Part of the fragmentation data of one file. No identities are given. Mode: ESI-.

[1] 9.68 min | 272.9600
114.9527 (5), 158.9236 (100), 199.0193 (3), 228.9284 (26)

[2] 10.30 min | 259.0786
196.0597 (5), 213.0591 (100), 231.0023 (21)

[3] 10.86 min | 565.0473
210.9633 (3), 323.0621 (100), 385.1098 (2), 403.1533 (2), 480.7459 (4)

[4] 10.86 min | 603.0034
211.0354 (3), 323.0620 (100), 329.0933 (6), 359.0795 (4), 377.0566 (7), 423.1194 (3), 440.0489 (3), 441.0605 (34), 466.8248 (12), 470.1407 (10), 483.0151 (32), 491.0286 (4), 560.1003 (59), 585.1375 (22)

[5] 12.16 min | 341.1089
101.0408 (4), 112.9071 (17), 119.0200 (21), 124.8606 (2), 130.9298 (7), 142.8885 (27), 149.1084 (2), 160.8597 (30), 179.0086 (100), 221.2039 (2), 267.2459 (5), 323.1494 (3)

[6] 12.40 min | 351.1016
132.0207 (17), 174.9720 (100), 290.9218 (6), 313.1850 (5)

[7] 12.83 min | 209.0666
84.9563 (11), 86.9335 (11), 97.0297 (2), 98.9806 (5), 110.9853 (13), 114.9123 (3), 128.9177 (100), 141.0405 (8), 159.0118 (42), 191.0529 (3)

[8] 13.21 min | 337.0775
277.1017 (100)

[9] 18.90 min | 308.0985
127.9919 (100), 179.0643 (3), 254.1505 (3), 255.2279 (2), 272.1823 (2), 273.1107 (3), 289.0552 (3), 290.2659 (2)

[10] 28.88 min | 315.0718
107.9884 (5), 109.0354 (8), 151.0159 (7), 151.9539 (39), 152.9417 (100), 163.0653 (11), 165.0256 (16), 179.0615 (3), 181.0172 (4), 193.0922 (2), 194.9992 (5), 207.1029 (3), 225.0186 (9)

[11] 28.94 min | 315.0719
108.0075 (4), 108.9008 (7), 151.1619 (6), 151.9299 (36), 153.0159 (100), 163.0214 (10), 164.9737 (13), 179.0661 (3), 181.0862 (3), 193.1417 (2), 195.0619 (5), 206.9749 (4), 225.0053 (9)

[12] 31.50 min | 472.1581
300.2194 (44), 343.2138 (25), 385.2006 (6), 386.2866 (2), 404.2535 (100), 411.2538 (9), 428.3200 (2), 429.2288 (15), 454.2456 (19)

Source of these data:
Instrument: LTQ-FT
